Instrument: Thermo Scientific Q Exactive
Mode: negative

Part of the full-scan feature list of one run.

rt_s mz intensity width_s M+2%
352 675.038 9.7e4 8 -
352 768.522 3.4e5 10 -
352 282.975 2.2e5 4 -
352 633.550 2.2e5 5 -
352 757.543 1.8e5 4 -
352 715.656 1.6e5 3 -
352 386.950 6.4e4 5 -
353 897.499 3.1e5 15 -
353 645.517 2.0e5 6 -
353 986.010 1.6e5 9 -
353 304.969 8.7e4 10 -
353 374.006 7.4e4 12 -
354 604.014 2.9e5 4 -
354 744.012 7.3e4 6 -
354 809.523 3.3e5 7 -
354 740.003 1.7e5 16 -
354 92.975 6.8e4 2 -
355 140.009 8.7e4 4 -
355 124.002 2.7e5 20 -
355 82.003 2.5e5 5 -
355 88.040 7.0e4 4 -
356 973.026 3.1e5 9 -
356 222.971 6.5e4 8 -
356 850.524 3.4e5 2 -
356 225.027 2.8e5 13 -
356 604.516 1.6e5 11 -
356 851.026 1.5e5 7 -
356 97.027 7.0e4 10 -
357 686.519 2.3e5 5 -
357 140.981 1.9e5 3 -
357 551.443 1.6e5 7 -
357 141.054 1.4e5 3 -
357 113.993 7.9e4 6 -
358 553.011 2.7e5 7 -
358 346.019 2.5e5 14 -
358 591.024 2.4e5 12 -
358 610.069 2.3e5 7 -
358 171.027 1.4e5 9 -
358 447.034 1.4e5 9 -
359 780.000 2.6e5 6 -
359 627.018 1.8e5 4 -
359 137.991 1.5e5 22 -
359 862.002 1.3e5 3 -
359 469.351 3.1e5 10 -
359 171.102 2.0e5 3 -
359 822.005 1.8e5 6 -
359 692.072 1.3e5 16 -
360 130.060 2.4e5 7 -
360 709.020 5.9e4 7 -
360 463.012 2.9e5 13 -
360 141.966 2.7e5 8 -
360 545.015 1.7e5 11 -
360 739.501 1.3e5 3 -
360 635.015 1.3e5 4 -
360 264.016 1.2e5 8 -
360 292.003 1.1e5 12 -
360 780.502 1.1e5 3 -
360 657.497 6.4e4 6 -
360 529.037 6.1e4 6 -
361 809.522 2.2e5 3 -
361 238.994 2.1e5 15 -
361 468.707 1.6e5 8 -
361 821.503 1.2e5 6 -
361 550.621 1.1e5 5 -
361 520.351 4.6e4 4 -
362 697.998 2.2e5 5 -
362 428.022 1.5e5 8 -
362 575.495 1.5e5 3 -
362 832.982 1.2e5 6 -
362 122.022 1.0e5 7 -
363 932.525 5.0e4 3 -
363 615.994 2.4e5 8 -
363 119.054 1.6e5 6 -
363 114.936 1.2e5 4 -
363 199.009 8.2e4 7 -
363 619.020 4.8e4 8 -
364 180.957 1.6e5 8 -
364 82.003 1.5e5 5 -
364 533.992 1.1e5 8 -
364 140.799 8.9e4 8 -
364 586.974 4.3e4 3 -
364 352.213 1.2e5 8 -
364 750.979 1.1e5 3 -
364 914.983 8.8e4 2 -
364 873.983 6.1e4 3 -
364 211.059 4.1e4 6 -
364 120.038 3.9e4 6 -
365 283.028 3.0e5 22 -
365 142.075 2.4e5 6 -
365 328.984 2.0e5 29 -
365 668.977 9.8e4 4 -
365 142.996 9.0e4 18 -
365 156.998 7.2e4 5 -
365 182.955 4.3e4 6 -
365 701.022 4.0e4 4 -
365 327.046 3.8e4 6 -
365 141.196 1.9e5 3 -
365 627.975 9.6e4 4 -
365 648.046 8.8e4 7 -
365 614.986 7.9e4 3 -
365 239.060 7.4e4 3 -
366 103.957 2.9e5 7 -
366 238.031 1.9e5 6 -
366 730.048 7.6e4 3 -
366 709.978 6.5e4 5 -
367 402.037 3.3e5 6 -
367 346.260 1.1e5 8 -
367 365.063 9.7e4 5 -
367 844.962 5.9e4 4 -
367 194.988 5.4e4 7 -
367 307.998 2.8e5 10 -
367 265.075 2.7e5 8 -
367 566.043 1.4e5 5 -
367 519.348 9.3e4 7 -
367 417.213 7.5e4 5 -
367 377.182 6.2e4 5 -
368 225.994 3.4e5 11 -
368 484.040 2.2e5 6 -
368 472.003 1.5e5 7 -
368 391.071 9.2e4 4 -
368 87.045 8.8e4 2 -
368 403.233 7.9e4 7 -
368 150.056 6.6e4 10 -
368 403.264 6.0e4 6 -
368 387.202 5.6e4 7 -
368 345.192 5.0e4 6 -
368 137.028 4.6e4 7 -
368 363.203 2.0e5 8 -
368 305.160 1.8e5 7 -
368 168.066 1.2e5 7 -
368 163.024 1.1e5 5 -
368 120.017 1.1e5 7 -
368 137.036 1.1e5 24 -
368 299.150 1.1e5 5 -
368 111.045 8.7e4 10 -
368 197.049 8.3e4 9 -
368 180.038 8.0e4 6 -
368 163.941 6.9e4 10 -
368 337.187 6.2e4 4 -
368 122.025 5.5e4 20 -
368 92.034 5.4e4 28 -
368 519.317 5.3e4 9 -
368 459.260 5.1e4 5 -
368 219.087 4.8e4 7 -
368 329.160 4.6e4 5 -
368 447.223 4.5e4 3 -
368 165.067 4.4e4 4 -
369 309.068 1.8e5 5 -
369 259.091 1.6e5 3 -
369 241.108 1.2e5 5 -
369 137.061 1.2e5 6 -
369 246.042 1.2e5 3 -
369 215.065 1.1e5 2 -
369 321.155 1.1e5 6 -
369 361.187 1.1e5 9 -
369 165.028 9.7e4 3 -
369 232.975 8.7e4 25 -
369 215.051 8.5e4 9 -
369 393.213 7.9e4 4 -
369 453.234 7.6e4 5 -
369 473.074 7.4e4 2 -
369 435.223 7.3e4 5 -
369 97.029 6.9e4 4 -
369 319.176 6.9e4 6 -
369 415.234 6.4e4 6 -
369 379.234 6.3e4 2 -
369 333.192 5.7e4 4 -
369 145.087 5.7e4 32 -
369 435.260 5.5e4 6 -
369 431.228 5.5e4 3 -
369 535.312 5.2e4 4 -
369 551.306 4.6e4 3 -
369 316.979 4.3e4 7 -
369 343.176 4.2e4 4 -
369 108.046 4.1e4 38 -
369 271.119 4.1e4 5 -
369 109.030 3.9e4 11 -
369 97.066 2.4e5 9 -
369 379.197 2.3e5 7 -
369 459.327 2.2e5 12 -
369 437.239 1.7e5 6 -
369 419.229 1.4e5 7 -
369 333.156 1.3e5 5 -
369 391.197 1.3e5 7 -
369 477.270 1.3e5 5 -
369 375.202 1.1e5 6 -
369 421.244 1.1e5 6 -
369 277.129 9.1e4 4 -
369 335.171 8.7e4 5 -
369 433.244 8.7e4 5 -
369 275.150 7.4e4 9 -
369 449.239 7.3e4 7 -
369 532.982 7.2e4 5 -
369 331.176 7.1e4 5 -
369 377.218 7.1e4 7 -
369 405.213 6.8e4 7 -
369 389.218 6.4e4 3 -
369 493.265 6.4e4 5 -
369 451.255 6.3e4 4 -
369 357.192 6.3e4 5 -
